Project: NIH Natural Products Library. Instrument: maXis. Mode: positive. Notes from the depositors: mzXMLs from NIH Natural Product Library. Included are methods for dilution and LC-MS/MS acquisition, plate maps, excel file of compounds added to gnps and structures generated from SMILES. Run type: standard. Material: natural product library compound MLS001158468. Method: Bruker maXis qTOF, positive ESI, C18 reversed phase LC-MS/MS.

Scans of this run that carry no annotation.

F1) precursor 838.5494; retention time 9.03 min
# major
226.9510, 158.9639
# minor
362.9295, 430.9105, 227.9622, 666.4347, 618.4083, 757.0142, 700.0865, 524.9776, 729.5172, 670.4586, 434.8915, 464.2675

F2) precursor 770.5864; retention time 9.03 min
# major
226.9498, 158.9622, 362.9276
# minor
166.8195, 129.9866, 108.0815, 369.1958, 498.9106, 445.0316, 767.5082, 365.1875, 179.0003, 236.9828, 294.9434

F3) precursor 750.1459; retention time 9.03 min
# major
709.3793, 711.3726, 710.3842, 693.3497
# minor
654.3306, 631.4424, 712.3740, 694.3499, 695.3618, 711.5181, 746.5563, 357.0561, 585.5097, 747.5801

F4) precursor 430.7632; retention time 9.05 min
# major
311.2901, 158.9620, 226.9548, 144.0343, 255.8147, 241.8792, 335.1135, 253.0401, 312.2929, 198.1334
# minor
118.1214, 309.2788, 371.1562, 387.1687

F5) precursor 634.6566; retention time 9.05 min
# major
226.9512, 158.9624
# minor
311.2972, 162.1940, 97.9450, 117.0897, 257.9487, 608.7262, 362.9202, 175.1494, 140.0777, 312.2962, 598.3740, 411.1917

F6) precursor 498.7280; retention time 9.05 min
# major
158.9635, 226.9528
# minor
162.9397, 457.3587, 252.8755, 368.3547, 496.2598, 227.8742, 497.1159, 227.1807, 354.1059, 383.3716

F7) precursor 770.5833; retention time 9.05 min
# major
226.9501, 362.9237, 158.9629
# minor
334.1887, 102.9433, 294.9335, 301.2083, 199.0168, 216.9286, 499.8976, 174.0974, 660.8149, 226.9073, 636.8115

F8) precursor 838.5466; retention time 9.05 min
# major
226.9506, 362.9274
# minor
363.9067, 430.9099, 158.9638, 328.1871, 294.9407, 622.6276, 506.2781, 283.2664, 363.3109, 256.9651, 289.7547, 161.1033

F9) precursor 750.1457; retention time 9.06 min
# major
709.3755, 711.3757, 710.3776, 712.3857
# minor
693.3564, 226.9536, 694.3567, 695.3152, 452.0367, 331.2082, 305.1589, 345.9662, 387.2079, 694.8037

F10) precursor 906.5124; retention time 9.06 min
# major
226.9529, 362.9265, 158.9649, 227.9634, 566.8873
# minor
430.9108, 294.9344, 228.9570, 129.9911, 498.9067, 538.3863, 310.1299, 363.9333, 430.9985

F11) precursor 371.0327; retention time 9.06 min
# major
368.4257, 369.4285, 245.9012, 113.0780, 216.9198, 100.0739, 324.3209, 287.0575, 326.0992, 283.2515, 154.0706
# minor
265.0128, 275.1355, 125.1336

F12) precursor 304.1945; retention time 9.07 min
# major
212.2349, 289.1630, 213.2438, 122.1331, 260.1567, 276.1574, 193.0985, 288.1249, 215.1302, 290.1758
# minor
213.1440

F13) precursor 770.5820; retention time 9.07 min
# major
226.9511, 158.9642
# minor
362.9270, 430.9150, 176.8927, 371.1689, 767.5060, 633.4129, 379.9124, 550.4810, 228.9999, 734.9630, 171.1014, 266.1002

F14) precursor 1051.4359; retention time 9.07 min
# major
537.3937, 538.3984
# minor
539.3987, 540.3976, 226.9492, 362.9290, 465.1868, 130.1595, 277.1306, 488.8790, 541.3896, 518.3603, 537.6728, 764.8176

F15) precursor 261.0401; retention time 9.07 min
# major
145.0972, 247.1266, 248.1260, 244.0952, 225.1013, 215.0719, 243.1011
# minor
163.9762

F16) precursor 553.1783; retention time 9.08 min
# major
550.6284, 551.6373, 226.9494, 129.9847, 369.2141, 551.3427, 551.3096, 398.9162
# minor
179.8832, 306.0297, 533.2194, 521.5371, 541.0285, 200.1027

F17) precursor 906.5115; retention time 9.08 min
# major
226.9509, 430.9138, 362.9279
# minor
158.9659, 566.8848, 903.6043, 203.8534, 226.8365, 498.9207, 364.9390, 770.8399, 272.8500, 389.2523, 840.8708

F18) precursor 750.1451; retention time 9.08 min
# major
709.3818, 710.3834, 711.3742, 693.3557
# minor
226.9519, 653.3278, 712.3788, 695.3674, 521.2462, 655.3176, 441.3163, 487.1787, 446.7390, 600.2529

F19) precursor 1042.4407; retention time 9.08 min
# major
226.9496, 362.9284, 158.9639, 498.8967, 566.8823, 241.8150
# minor
401.9311, 430.9153, 273.1855, 152.1379, 341.9513, 364.9389, 562.9015, 356.1361

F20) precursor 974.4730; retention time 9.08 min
# major
226.9507, 362.9248, 158.9616, 430.9154
# minor
498.9026, 294.9410, 537.3864, 352.8909, 431.9143, 689.4233, 240.9461, 243.9335, 323.1060, 371.1727

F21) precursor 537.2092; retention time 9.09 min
# major
369.2083, 370.2116, 177.0888, 527.9156, 530.0076, 241.1935, 459.1030, 423.7997, 528.6659, 512.7615, 128.9521, 261.0147, 364.9264, 526.6086

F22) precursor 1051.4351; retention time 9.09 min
# major
537.3950, 538.3986
# minor
539.3935, 226.9513

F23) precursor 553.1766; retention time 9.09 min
# major
550.6288, 298.3464, 551.6312, 518.3698, 313.1880, 300.3466, 550.3576, 199.1272, 320.8707, 468.2055, 517.3462, 226.9537, 156.9478, 224.9791

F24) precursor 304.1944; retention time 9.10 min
# major
212.2358, 171.1042, 235.1733, 263.1574, 273.1429, 194.8394, 111.1167, 288.1590, 209.8762, 157.0874
# minor
290.1761, 172.8320, 230.9832, 281.0443

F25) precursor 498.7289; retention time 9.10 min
# major
158.9646, 226.9546, 298.9134, 227.9472
# minor
115.8766, 348.1923, 277.2502, 371.1615, 215.7614, 284.2632, 484.0257, 410.1488, 228.0914, 295.7047

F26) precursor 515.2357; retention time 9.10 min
# major
143.0164, 199.0148, 515.2433, 184.8961, 162.0299, 321.3129, 119.0560, 122.1070, 128.9544, 115.0233, 241.9793, 311.1349, 237.0081, 513.4197

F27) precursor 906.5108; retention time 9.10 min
# major
226.9518, 362.9271
# minor
498.8866, 227.9565, 431.9014, 430.9193, 537.4002, 352.0505, 332.1157, 886.6150, 152.0742, 222.7724, 634.8798, 283.2842

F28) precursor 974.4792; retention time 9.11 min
# major
226.9518, 430.9147
# minor
158.9665, 362.9241, 498.8909, 369.2659, 831.0659, 409.2907, 395.9012, 352.9174, 226.2586, 294.9497, 336.9244, 431.0705

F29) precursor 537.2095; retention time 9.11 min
# major
158.9637, 369.2102, 201.8266, 529.0910, 514.2177, 129.9869, 371.1818, 438.8403, 458.9192, 473.0364, 333.1971, 404.3766, 534.7875, 197.9743

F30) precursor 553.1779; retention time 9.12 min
# major
550.6257, 298.3441, 551.6262, 551.4070, 514.2990, 299.3587, 132.9811, 313.1947, 429.3568, 531.2953, 551.3123, 278.1420, 314.1711
# minor
133.0729

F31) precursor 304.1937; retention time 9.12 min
# major
212.2334, 204.1945, 289.1833, 213.2369, 136.1115, 288.1553
# minor
212.1658, 211.1292, 212.7816

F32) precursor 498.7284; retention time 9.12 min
# major
158.9646, 257.2467, 230.9213
# minor
226.9509, 496.3283, 135.0131, 352.1098, 495.7648, 256.2262, 366.9057, 385.2064, 460.2803, 351.0910, 159.9615

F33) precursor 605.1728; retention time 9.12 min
# major
537.3936, 538.4001, 158.9630
# minor
565.1323, 539.3939, 540.4059, 129.9872, 603.4382, 581.9863, 197.9799, 227.9590, 198.9809, 579.7031, 217.1726

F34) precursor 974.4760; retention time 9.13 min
# major
226.9508, 430.9136
# minor
362.9253, 254.8740, 537.3918, 237.1458, 265.9605, 184.8824, 388.8792, 434.8881, 206.9854, 294.9418, 909.5349, 131.8931

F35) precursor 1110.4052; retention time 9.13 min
# major
226.9518, 430.9163, 362.9262
# minor
566.8898, 498.9089, 227.9560, 537.3988, 148.9827, 864.7406, 116.1122, 226.9834, 430.7808, 462.8844, 500.9028

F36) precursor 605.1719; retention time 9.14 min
# major
537.3947, 538.3933
# minor
539.3970, 129.9916, 537.2303, 540.4412, 602.4791, 210.1618, 602.4350, 265.9673, 537.1657, 264.9329, 158.9689, 139.1094

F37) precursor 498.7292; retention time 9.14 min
# major
158.9647, 226.9539, 474.2584, 191.1840, 161.0206, 496.3239
# minor
357.1362, 496.8295, 495.5172, 494.4324, 159.1044

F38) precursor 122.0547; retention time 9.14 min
# major
107.0729, 106.0647
# minor
120.0789, 106.9562

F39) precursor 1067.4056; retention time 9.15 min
# major
553.3698, 554.3740, 537.3943, 226.9523, 555.3624
# minor
538.4055, 539.3923, 551.4116, 454.8315, 362.9191, 314.1785, 254.8743, 320.8635, 687.5543

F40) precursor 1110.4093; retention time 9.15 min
# major
226.9512, 362.9249, 430.9129, 498.8938, 294.9432, 566.8875, 702.8787, 158.8435, 195.1535, 362.8345, 537.3918, 227.9575, 363.9233
# minor
634.8769

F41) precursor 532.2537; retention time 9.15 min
# major
143.0167, 487.3241, 149.8416, 105.0117, 145.0278, 530.4246, 417.2613, 369.2047, 159.0592, 220.0951, 342.2498, 167.1827, 134.8838, 451.2265

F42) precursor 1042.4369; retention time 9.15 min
# major
430.9149, 226.9513, 362.9266, 498.9085, 158.9626, 294.9333, 498.8988, 566.8854, 199.1412, 295.9434, 431.9154, 143.0191, 634.8793, 946.7949

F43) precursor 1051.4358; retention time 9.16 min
# major
537.3959, 538.3989
# minor
539.3956

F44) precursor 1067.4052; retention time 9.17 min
# major
553.3696, 554.3752, 555.3754, 537.3964
# minor
551.4044, 538.3743, 313.1768, 556.3846, 239.1483, 408.2038, 491.2064, 539.3986, 226.9544, 553.0146

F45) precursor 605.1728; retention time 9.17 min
# major
537.3954
# minor
538.3957, 539.4021, 602.4798, 226.9624, 541.4358, 557.3102, 243.1259, 454.2623, 324.8290, 121.1082, 146.8381, 197.9771, 421.7572

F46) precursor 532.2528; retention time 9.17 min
# major
143.0179, 106.0072, 144.0204, 161.0266, 226.9543, 513.2800, 496.3277
# minor
145.0277, 461.2885, 529.3702, 301.2437, 496.8333, 133.0339, 501.9571

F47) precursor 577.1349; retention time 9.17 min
# major
240.9619, 242.9589, 411.1501, 409.1466, 541.8480, 557.6109, 277.2233, 158.9665, 412.8452, 389.0793, 513.2568, 186.9541, 222.9475, 188.9476

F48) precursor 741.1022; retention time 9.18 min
# major
158.9657, 226.9496, 700.2145, 670.8931, 200.1984, 311.2936, 331.1657
# minor
159.9665, 231.0948, 283.2102, 537.4005, 242.9614, 438.8444, 489.7474

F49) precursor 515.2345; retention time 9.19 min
# major
143.0175, 115.0219
# minor
105.0016, 161.0269, 125.8585, 134.0411, 126.1489, 133.0302, 145.0127, 144.0226, 174.9338, 319.7906, 279.0919, 384.8545

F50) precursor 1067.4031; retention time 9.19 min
# major
553.3700
# minor
554.3707, 555.3662, 313.1821, 556.3683, 551.4193, 537.3879, 226.9545, 320.8611, 97.9807, 553.2908, 545.4951, 524.7457, 419.0430

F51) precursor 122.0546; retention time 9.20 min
# major
106.0638, 107.0738, 108.0724, 108.9037

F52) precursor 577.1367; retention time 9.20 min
# major
240.9587, 411.1466, 242.9615, 187.9501, 170.8670, 203.7792, 170.9320, 158.9635, 259.2038, 557.3143, 168.9420, 226.9489, 361.2318, 409.1422

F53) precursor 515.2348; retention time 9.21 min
# major
143.0167, 115.0220
# minor
144.0166, 145.0098, 161.0287, 133.0351, 126.9325, 111.1206, 128.9563, 116.0263, 513.3599, 147.0189, 107.9586, 120.1070

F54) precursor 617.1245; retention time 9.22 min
# major
240.9574, 409.1400, 162.9306, 168.9391, 242.9595, 577.3364, 180.9407, 411.1418, 333.1181, 219.0010, 186.9528, 579.3327, 216.9830, 230.9947

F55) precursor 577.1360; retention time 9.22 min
# major
242.9538, 170.9434, 226.9600, 240.9555, 234.1513, 575.2209, 411.1227, 544.7886, 575.3968, 168.9368, 349.0127, 540.2039, 256.9305, 409.1321

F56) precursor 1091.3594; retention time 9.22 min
# major
577.3343, 579.3313, 409.1459, 578.3361, 240.9551, 242.9506, 158.9610
# minor
411.1453, 238.9018, 580.3314, 226.9451, 410.1265, 770.5514, 160.9723

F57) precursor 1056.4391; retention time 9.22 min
# major
537.3945, 538.3971, 539.3969
# minor
540.3978

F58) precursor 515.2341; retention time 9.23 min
# major
143.0169, 104.9999, 115.0237
# minor
133.0313, 145.0106, 264.9158, 142.9656, 179.0455, 513.6256, 132.9074, 119.0156, 144.0128, 162.0370, 161.0260

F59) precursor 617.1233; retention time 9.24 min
# major
240.9580, 180.9448, 409.1480, 577.3267, 329.1119, 181.0244, 242.9566, 230.9951, 331.1154, 261.0557, 274.0507, 178.9414, 247.0263, 162.9362

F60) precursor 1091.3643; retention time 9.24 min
# major
577.3307, 579.3342, 578.3345
# minor
580.3370, 409.1504, 411.1363, 240.9553, 410.1455, 303.8776, 216.9258, 537.4003, 168.9367, 240.9890, 556.1725

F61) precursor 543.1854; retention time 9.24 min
# major
180.9450, 329.1092, 541.3879, 234.9587, 540.3780, 149.9606, 164.9269, 540.4099, 230.9915, 333.1056, 245.0065, 116.9843, 204.8999, 104.9135

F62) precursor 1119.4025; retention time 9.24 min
# major
537.3913, 538.3965, 539.3927
# minor
406.8249, 402.2494, 541.4116, 1061.4968, 472.2609, 354.4284, 219.0033, 226.9439, 419.1526, 537.0717, 143.1329

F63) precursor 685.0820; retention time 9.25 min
# major
537.3933, 538.4011, 660.3704, 682.5304, 538.3547, 130.9574
# minor
539.4139, 148.9144, 173.0984, 444.7965, 174.9362, 311.2984, 285.1993, 493.7760

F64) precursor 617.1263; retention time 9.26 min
# major
242.9560, 577.3254, 233.0193, 240.9562, 243.9637, 403.1446, 579.3259, 329.1131, 224.9721, 192.0207, 236.9998, 406.1480, 236.9305, 184.1114

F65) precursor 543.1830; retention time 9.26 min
# major
540.3997, 405.1371, 180.9465, 245.0170, 222.9765, 273.0431, 162.9146, 333.1234, 236.9447, 160.9417, 247.0197, 421.1634, 224.9871, 350.0837

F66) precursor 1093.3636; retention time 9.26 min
# major
577.3360, 579.3323, 240.9600
# minor
409.1450, 578.3359, 411.1450, 226.9447, 537.3876, 580.3210, 362.9163, 412.1310, 410.1582, 577.9200, 409.0917

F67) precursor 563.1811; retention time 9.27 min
# major
320.0783, 542.9588, 542.6389, 561.3998, 396.1014, 445.7284, 226.9482, 366.8016, 439.7775, 226.7908, 454.2355, 560.3997, 500.3471
# minor
291.0570

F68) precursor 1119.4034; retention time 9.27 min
# major
537.3923
# minor
538.4020, 539.3986, 855.6027, 337.3578, 650.7285, 670.4786, 383.1221, 540.3906, 537.4725, 578.3315, 702.7426, 252.8944, 327.7473

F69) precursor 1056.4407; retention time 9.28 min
# major
538.3967, 537.3936, 539.3937
# minor
540.3967, 541.3980

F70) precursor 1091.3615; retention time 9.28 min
# major
577.3347, 579.3246, 240.9616, 411.1438, 409.1490, 580.3338, 537.3930, 129.9911, 607.7740
# minor
412.1464, 544.9504, 578.3241, 152.9856, 578.4025

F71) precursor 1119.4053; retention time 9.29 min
# major
537.3964, 538.3979, 216.9198, 122.9282, 475.8269, 385.3499, 547.1130, 243.9483, 388.8114, 955.6667
# minor
540.3882, 542.4212, 572.9597, 589.4167

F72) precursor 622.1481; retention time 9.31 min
# major
240.9605, 242.9526, 578.3352, 579.3351, 413.1440, 425.1395, 134.9990, 215.8690, 216.9198, 180.9977, 266.0445, 331.0992, 288.8648, 538.4105

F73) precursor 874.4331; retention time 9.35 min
# major
537.3944, 243.9547, 538.3956, 226.9410, 361.2505, 541.7128, 308.8837, 872.5876, 539.4036, 365.8460, 536.9843, 841.5791, 242.9269, 700.8190

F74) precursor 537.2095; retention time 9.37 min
# major
249.7804, 257.2494, 389.7109, 216.9845, 370.2061, 144.9603, 235.0108, 313.1475, 367.7823, 357.8275, 369.2227, 417.2031, 277.0339, 304.0684

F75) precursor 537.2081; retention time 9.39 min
# major
364.8150, 162.9826, 390.3910, 282.8347, 411.2568, 220.9308, 360.7248, 432.0739, 269.9444, 264.8997, 408.1990, 418.2445, 333.0802, 136.9764

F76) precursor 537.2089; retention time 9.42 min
# major
369.1981, 232.9321, 433.7262, 283.3203, 444.9730, 401.8113, 438.2018, 292.8291, 389.2161, 391.9222, 101.9503, 343.3432, 352.2773, 433.9376

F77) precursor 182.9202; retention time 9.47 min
# major
126.9673, 114.9589, 116.9671, 137.9658, 101.9482, 178.9151, 97.9748, 113.9624, 142.1225, 169.0713, 168.9264, 98.9633, 100.9341, 99.9685

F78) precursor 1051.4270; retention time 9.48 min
# major
537.4011, 114.0921, 538.3865
# minor
129.0489, 794.7430, 132.9089, 524.9277, 539.3898, 224.9306, 488.8441, 697.3039, 827.9796, 537.8148, 617.2021

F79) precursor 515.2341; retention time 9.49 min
# major
158.9308, 394.8394, 423.7944, 389.8367, 356.0002, 318.8479, 176.9344, 209.0604, 482.2788, 144.0249, 232.9316, 402.8325, 272.2810, 395.7218

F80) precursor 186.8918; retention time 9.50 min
# major
118.9651, 119.9674, 99.0434, 169.0764, 117.9378, 132.9395, 148.9557, 118.9406, 126.9705, 98.9661, 116.9757, 99.9646
# minor
98.9364

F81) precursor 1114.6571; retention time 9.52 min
# major
194.0363, 196.0328
# minor
164.8078, 175.0205, 162.9936, 193.9897, 844.5380, 176.0093, 191.7756, 285.1322, 986.6162, 662.4488, 195.0361, 204.0178

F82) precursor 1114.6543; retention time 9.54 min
# major
194.0353
# minor
196.0341, 192.0208, 560.3484, 172.0004, 193.9370, 195.1000, 195.8736, 156.8974, 195.0379, 204.0888, 134.8625, 197.0414, 176.0201

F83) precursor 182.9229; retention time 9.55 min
# major
98.9602, 126.9693, 175.0284, 114.9589, 172.0108, 99.9347, 118.9449, 168.8875, 96.9353, 100.9340, 109.9926, 113.9674, 171.1166, 101.9533

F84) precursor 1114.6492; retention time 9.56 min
# major
194.0358, 196.0346, 192.0167
# minor
734.5505, 188.0780, 206.0250, 304.9051, 816.4391, 133.9740, 148.9798, 957.4330, 194.0648, 178.0215, 195.0456

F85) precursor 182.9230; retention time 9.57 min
# major
97.9682, 127.9410, 98.9640, 101.9483, 103.9372, 141.9566, 100.9343, 126.9647, 169.8976, 116.9691, 112.9532
# minor
158.9657, 153.0077

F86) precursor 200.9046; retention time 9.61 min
# major
131.9779, 115.9833, 139.9505, 128.9200, 145.9539, 132.9692, 146.9559, 96.9352, 117.9333, 168.9314, 188.8322, 113.9655, 128.9524, 112.9553

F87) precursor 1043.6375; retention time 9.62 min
# major
122.9969, 125.0008, 733.7419, 148.9865, 707.0494, 120.9831, 806.4839, 111.0449, 266.0150, 311.8287, 943.9513, 944.0114, 143.0067, 511.2150

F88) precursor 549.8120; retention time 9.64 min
# major
115.9580, 454.8551, 113.9615, 540.6843, 175.9906, 227.9253, 422.3284, 133.9763, 482.2259
# minor
319.9930, 184.9527, 186.0318, 360.7925, 428.9722

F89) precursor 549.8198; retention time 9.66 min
# major
115.9574, 356.2405, 453.4473, 134.9712, 450.7263, 143.9771, 184.9578, 151.9707, 439.2606, 392.8486, 451.8298, 454.4099, 509.1788, 234.9620

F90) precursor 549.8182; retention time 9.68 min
# major
115.9602, 229.1591, 113.9624, 394.8081, 156.9947, 386.4763, 434.7257, 476.4092, 364.3096, 402.2455, 166.0287, 278.7924, 129.0489, 368.7219

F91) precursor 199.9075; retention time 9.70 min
# major
128.9507, 131.9751, 115.9754, 113.9623, 145.9540, 101.9503, 138.9623, 156.0484, 156.9627, 157.9737, 97.9687, 149.9142, 183.9171
# minor
141.9685
